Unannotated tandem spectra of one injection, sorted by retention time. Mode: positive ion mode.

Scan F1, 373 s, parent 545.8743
above 50% of base peak: 89.0583, 133.0860, 144.0797, 166.0901, 177.1113, 188.1051, 232.1291
10-50%: 79.0524, 87.0461, 99.1147, 122.0645, 132.9856, 135.1185, 140.0692, 155.1005, 198.0300, 202.0788, 222.1456, 246.8660, 250.9037, 253.1385, 255.1501, 271.1945, 333.1881, 371.2289, 431.2539, 469.0953, 499.8876, 525.2861, 526.8422, 527.3001, 527.3489, 540.9128, 544.3275

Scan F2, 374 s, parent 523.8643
above 50% of base peak: 89.0582, 133.0858, 166.0925, 207.0537, 210.1162
10-50%: 91.0721, 117.0919, 124.0796, 144.0780, 175.0956, 177.1112, 178.1180, 188.1104, 190.1196, 221.1398, 241.2446, 254.1054, 262.1318, 276.1562, 283.1716, 286.2116, 287.2232, 333.1830, 377.2198

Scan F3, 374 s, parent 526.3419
above 50% of base peak: 526.3403
below 10%: 89.0595, 97.0935, 112.9914, 133.0674, 133.0871, 144.0781, 166.0910, 168.1038, 173.0216, 177.0886, 193.0672, 210.1161, 221.1463, 232.1344, 254.1442, 266.1145, 269.0907, 319.9860, 330.2354, 377.2299, 429.3001, 441.3237, 443.2948, 463.3901, 504.3284, 510.2832, 515.8499, 523.3486, 524.3508

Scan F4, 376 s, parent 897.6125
above 50% of base peak: 897.6136
below 10%: 89.0585, 90.0523, 131.0690, 133.0834, 155.1077, 156.0881, 159.1008, 177.1172, 197.2231, 212.9632, 265.1319, 268.1873, 285.2856, 288.1440, 351.2875, 441.1385, 466.2755, 505.2280, 520.2747, 876.6341, 886.1670, 893.6544, 894.6666, 895.5643

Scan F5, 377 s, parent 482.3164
above 50% of base peak: 482.3161
10-50%: 124.0804
below 10%: 111.1157, 123.0424, 197.2185, 239.1524, 254.1466, 308.2269, 314.2175, 340.3220, 351.1989, 377.2436, 381.1798, 407.3339, 427.2865, 438.2885, 462.2874, 471.3263, 479.8638

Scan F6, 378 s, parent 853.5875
above 50% of base peak: 853.5873
below 10%: 89.0589, 808.0062, 808.9897, 832.6062, 833.6382, 849.6307, 850.6451

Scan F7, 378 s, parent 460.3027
above 50% of base peak: 460.3032
10-50%: 133.0870
below 10%: 89.0581, 165.0708, 175.0324, 177.1160, 178.0793, 185.1333, 187.0371, 218.8754, 248.0565, 257.8599, 286.2834, 315.1974, 363.3274, 393.2215, 420.2622, 438.2347, 438.2891, 453.5327, 457.2981

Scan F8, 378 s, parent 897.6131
above 50% of base peak: 897.6173
below 10%: 111.0904, 163.1118, 163.1496, 175.0249, 200.0122, 207.0962, 229.9547, 241.2503, 287.2908, 307.2652, 314.2794, 384.2229, 395.3203, 397.0360, 411.3458, 435.3699, 467.1242, 482.2401, 486.3193, 495.6996, 541.2986, 593.9290, 609.2384, 636.1150, 701.3875, 809.5509, 838.6382, 851.1596, 855.5897, 876.6610, 877.6171, 893.6108, 893.6651, 894.5348, 896.0307

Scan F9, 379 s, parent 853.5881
above 50% of base peak: 853.5860
10-50%: 807.9970
below 10%: 87.0438, 90.0571, 98.9234, 140.0671, 149.9530, 177.1152, 190.0091, 195.1175, 243.9323, 246.9204, 255.9645, 257.0438, 261.0221, 267.9502, 359.9489, 437.2523, 449.6771, 522.0059, 535.8530, 543.9708, 560.2640, 588.3155, 721.1505, 733.3275, 766.5125, 808.9729, 832.1139, 832.6396, 835.0570, 849.6473, 850.0317, 850.6488, 851.2624, 851.6471

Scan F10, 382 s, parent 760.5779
above 50% of base peak: 133.0853, 743.5582, 760.5848
10-50%: 89.0595, 123.1201, 132.9865, 135.0061, 135.0972, 137.0218, 177.1111, 197.2314, 199.0223, 201.1664, 205.1501, 221.1431, 265.1697, 267.1826, 285.2821, 286.2946, 307.1512, 307.2677, 313.0773, 323.1438, 331.1672, 391.2501, 415.2545, 454.5101, 463.3135, 610.2760, 699.5094, 700.5717, 721.5424, 731.9620, 744.5532, 757.5651, 757.6079

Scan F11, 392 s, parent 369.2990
above 50% of base peak: 369.2963
10-50%: 367.1785
below 10%: 81.0712, 107.0826, 144.0065, 191.1813, 196.0716, 211.9295, 254.2299, 367.2378

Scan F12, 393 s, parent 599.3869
above 50% of base peak: 599.3862
below 10%: 83.0836, 85.1013, 89.0582, 117.0897, 133.0863, 144.0778, 151.0378, 166.1025, 184.9889, 185.1394, 187.1456, 188.1073, 196.9316, 209.1203, 221.1392, 234.0710, 254.2014, 255.0477, 269.1349, 283.1180, 283.1876, 287.1453, 317.2041, 337.2115, 403.2710, 419.2269, 443.6865, 465.1749, 483.8010, 510.9872, 550.3179, 557.8093, 596.3681, 597.3698, 597.4147

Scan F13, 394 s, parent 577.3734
above 50% of base peak: 577.3766
below 10%: 83.0841, 89.0600, 125.0195, 126.0430, 127.0384, 133.0831, 137.0603, 145.0781, 166.0946, 166.1362, 188.1089, 210.1151, 214.9733, 221.1370, 223.8983, 232.1367, 253.1569, 276.1534, 333.1862, 337.2534, 347.1419, 359.2639, 359.7472, 370.2569, 377.2119, 400.7296, 403.2756, 449.2705, 513.9695, 526.2876, 551.2971, 574.3613, 575.3702

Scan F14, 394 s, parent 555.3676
above 50% of base peak: 555.3625
10-50%: 89.0599
below 10%: 97.1028, 124.0813, 133.0849, 144.0845, 166.0901, 167.0945, 177.1128, 178.1182, 188.1045, 195.1250, 199.1310, 210.1165, 211.2432, 221.1359, 232.1283, 254.1499, 297.0803, 305.1548, 333.1888, 337.7567, 338.1155, 338.2497, 370.1640, 377.2223, 415.2685, 442.2918, 443.3036, 481.2673, 553.1620, 553.8628

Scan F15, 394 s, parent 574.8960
above 50% of base peak: 89.0573, 133.0877, 177.1123, 188.1043, 232.1321, 555.3520
10-50%: 81.0312, 85.1038, 86.1075, 87.0514, 108.0887, 117.0896, 155.0627, 156.0655, 157.0865, 166.0867, 178.1139, 251.0928, 284.1804, 293.1407, 315.0339, 337.1058, 337.2449, 352.9940, 421.2332, 449.3918, 465.2804, 525.2889, 543.1437, 555.8661, 556.3724, 570.6205

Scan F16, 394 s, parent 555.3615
above 50% of base peak: 555.3622
below 10%: 89.0581, 97.1012, 102.0687, 107.0647, 111.1152, 133.0849, 144.0788, 166.0927, 177.1121, 188.1054, 210.1155, 232.1321, 254.1453, 276.1567, 333.1882, 377.2209, 439.2618, 544.3667, 552.3620, 552.8733, 553.3600, 553.3846

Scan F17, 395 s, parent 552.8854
above 50% of base peak: 89.0580, 166.0900
10-50%: 85.0987, 107.0726, 111.1127, 133.0831, 142.0901, 144.0771, 151.0979, 171.0374, 177.1129, 211.2422, 219.0073, 221.1282, 226.9023, 232.1339, 283.1807, 297.1223, 319.9462, 333.1973, 337.2549, 380.2898, 400.2827, 421.2270, 422.1597, 424.9893, 443.2933, 444.1633, 544.3733, 545.2454

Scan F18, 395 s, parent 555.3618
above 50% of base peak: 555.3583
10-50%: 534.3502
below 10%: 89.0603, 91.0677, 97.0980, 133.0822, 137.0571, 149.0114, 221.1345, 238.1391, 239.1228, 253.1060, 254.1231, 265.1740, 283.1818, 287.1515, 307.9739, 309.1669, 314.2100, 329.1400, 419.1682, 437.2448, 439.7538, 491.3255, 517.3107, 518.9708, 522.3128, 533.3686, 533.8455, 552.3486

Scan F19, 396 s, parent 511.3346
above 50% of base peak: 511.3355
below 10%: 80.0535, 89.0602, 91.0763, 103.0678, 111.0764, 113.1301, 122.0837, 133.0835, 135.1069, 144.0728, 155.0905, 166.0927, 178.1141, 188.0990, 211.2567, 221.1401, 276.1587, 279.1600, 293.2249, 460.3065, 503.3537, 508.3361, 508.8363, 508.8761, 509.3449

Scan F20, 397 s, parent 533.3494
above 50% of base peak: 533.3455
10-50%: 188.1062
below 10%: 88.0735, 136.0784, 139.1440, 157.8993, 174.0129, 177.1120, 213.0697, 236.9510, 247.9807, 253.0679, 254.1380, 276.0169, 276.1604, 284.1816, 301.2858, 321.1289, 329.1015, 335.2264, 337.1032, 429.2978, 462.9020, 481.2608, 482.0551, 528.0046

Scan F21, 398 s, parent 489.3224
above 50% of base peak: 489.3226
below 10%: 80.0549, 85.1023, 89.0596, 107.0658, 133.0856, 144.0748, 144.0926, 155.0997, 166.0908, 177.1132, 188.1024, 189.1031, 199.1270, 210.1179, 232.1287, 265.1649, 331.1755, 375.1941, 421.2480, 486.3178, 486.8148, 487.3094

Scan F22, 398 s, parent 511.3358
above 50% of base peak: 511.3344
below 10%: 83.0852, 85.0979, 89.0641, 123.0439, 124.0816, 127.1519, 131.0694, 139.0666, 144.0794, 155.0908, 166.0936, 181.0398, 221.0709, 221.1398, 231.2278, 233.0268, 254.1453, 283.1744, 295.0480, 321.1709, 337.2360, 339.2912, 377.2146, 444.0563, 483.2918, 489.3365, 493.4093

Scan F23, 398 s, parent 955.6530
above 50% of base peak: 955.6569
below 10%: 87.0451, 89.0606, 151.9865, 164.9098, 175.1512, 218.1366, 243.1199, 257.3016, 275.9901, 309.1965, 398.7607, 444.0124, 485.2847, 490.3314, 573.7855, 617.3634, 681.0801, 684.0068, 685.4317, 686.9639, 717.5223, 763.3151, 909.6033, 934.6763, 935.7135, 943.7160, 947.2550, 951.5406, 951.6343, 951.6727, 951.7151, 952.6204, 952.6827, 953.0698, 953.5260

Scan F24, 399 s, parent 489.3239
above 50% of base peak: 489.3225
below 10%: 89.0591, 102.0661, 123.0407, 133.0847, 144.0771, 166.0913, 177.1141, 188.1053, 210.1152, 315.2314, 315.7301, 333.1899, 373.2097, 377.2227, 450.6607, 463.3166, 481.2650, 486.3157, 486.8314, 487.3301

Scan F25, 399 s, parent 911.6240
above 50% of base peak: 911.6287
below 10%: 85.0990, 87.0442, 89.0454, 89.0622, 117.0967, 133.0855, 140.0716, 161.1148, 215.0226, 245.1059, 309.8685, 339.1889, 490.2511, 526.9825, 549.7670, 587.8566, 629.4167, 657.3784, 733.2978, 781.5532, 832.0457, 858.9898, 890.6514, 891.7073, 892.6272, 907.6630, 907.7313, 908.5548, 908.6873, 908.9834, 909.2817, 909.7115

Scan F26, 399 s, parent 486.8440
above 50% of base peak: 89.0590, 133.0858, 166.0898, 188.1052, 199.0971, 265.1581, 377.2238, 413.2835, 419.2283, 463.8520, 481.2661, 485.2905
10-50%: 85.0893, 141.1726, 146.0205, 223.0908, 234.0750, 243.1189, 283.1660, 389.1970, 437.2329, 478.8022

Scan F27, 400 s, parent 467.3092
above 50% of base peak: 467.3095
below 10%: 89.0600, 90.0615, 133.0845, 144.0757, 166.0931, 177.1153, 188.1013, 210.1151, 232.1321, 464.3011, 464.8029

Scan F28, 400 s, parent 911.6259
above 50% of base peak: 911.6284
below 10%: 87.0389, 89.0593, 90.0638, 122.1050, 153.0543, 177.1116, 267.1289, 311.1689, 337.1768, 362.0222, 375.0191, 393.2552, 397.2917, 419.2837, 432.3757, 483.7782, 540.9118, 627.4701, 633.1787, 650.8949, 743.9058, 761.4949, 770.4689, 805.6871, 828.7761, 873.5592, 889.6797, 891.6544, 894.3975, 894.4387, 906.9233, 907.6696, 908.7247, 908.9102

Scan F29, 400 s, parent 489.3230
above 50% of base peak: 489.3213
10-50%: 144.0794, 166.0930, 419.2298
below 10%: 80.9489, 89.0583, 132.9804, 177.1116, 197.0738, 200.9988, 205.0418, 250.8292, 278.1034, 286.0939, 290.8917, 312.7566, 319.9286, 357.1843, 427.3007, 481.2343, 482.2638, 486.3852, 487.2314, 487.3289

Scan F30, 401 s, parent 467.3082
above 50% of base peak: 467.3050
below 10%: 74.9328, 89.0592, 113.0485, 144.0807, 165.0951, 188.0983, 191.1123, 210.0838, 221.1243, 247.9933, 282.2505, 286.1392, 295.0171, 311.2778, 321.8198, 329.8293, 333.1936, 334.9919, 348.1905, 372.6908, 404.1697, 420.7223, 428.9156, 437.2172, 441.2719

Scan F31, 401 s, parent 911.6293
above 50% of base peak: 911.6243
below 10%: 118.0941, 123.0793, 207.0790, 211.2503, 220.1311, 265.1559, 335.1023, 365.0879, 398.1992, 413.2586, 425.2843, 433.1855, 441.2516, 460.9560, 499.3159, 507.2649, 514.3865, 537.2050, 564.7740, 594.2952, 692.5443, 734.9625, 740.4811, 821.5375, 824.5816, 895.6222, 907.5161, 907.6821, 907.8327, 909.3841, 909.6295

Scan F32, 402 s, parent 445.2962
above 50% of base peak: 445.2953
below 10%: 85.1015, 89.0611, 167.0591, 171.0616, 182.1532, 205.2020, 211.2479, 217.1979, 342.1026, 385.2617, 409.3457, 415.6597, 417.7669, 441.8991, 442.3570, 443.0638, 443.5439

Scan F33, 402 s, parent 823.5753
above 50% of base peak: 823.5743
below 10%: 177.1087, 222.1447, 819.6206, 820.6189

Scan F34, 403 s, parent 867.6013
above 50% of base peak: 867.6029
below 10%: 107.0836, 115.0522, 193.0705, 201.0144, 268.1658, 289.1484, 336.1510, 337.0890, 377.1045, 477.0342, 582.9971, 657.3586, 681.8394, 735.5015, 779.5012, 779.5499, 803.1019, 803.9633, 805.2637, 807.4258, 846.6182, 847.6558, 863.6503

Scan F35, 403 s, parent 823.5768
above 50% of base peak: 823.5770
below 10%: 88.0486, 133.0910, 140.0342, 165.0357, 172.0091, 175.1014, 248.9932, 249.2164, 263.0745, 277.0990, 281.0465, 285.1867, 300.3039, 336.0643, 393.1846, 402.9637, 479.1666, 525.2000, 546.2934, 591.3828, 639.8842, 663.4170, 667.0699, 748.4255, 779.5507, 780.5349, 781.4667, 785.5696, 802.5725, 803.6026, 804.0403, 818.8173, 819.6348, 820.6381, 821.6199

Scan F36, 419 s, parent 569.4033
above 50% of base peak: 569.3990
below 10%: 97.0614, 124.0439, 124.0799, 138.0654, 141.0904, 168.0756, 175.9741, 195.1013, 195.1605, 211.2056, 248.2479, 261.1171, 265.2497, 266.2547, 282.2873, 309.1249, 311.2803, 311.3076, 324.1151, 346.1174, 349.2711, 349.9789, 351.1811, 365.3240, 419.2197, 484.9631, 512.4819, 513.2038, 518.3232, 549.4171

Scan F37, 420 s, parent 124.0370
above 50% of base peak: 124.0367
below 10%: 120.9664

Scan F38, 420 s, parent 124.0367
above 50% of base peak: 124.0372
below 10%: 115.9625

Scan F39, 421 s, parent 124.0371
above 50% of base peak: 124.0402
10-50%: 84.0456

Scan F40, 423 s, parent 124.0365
above 50% of base peak: 124.0395
10-50%: 115.9598
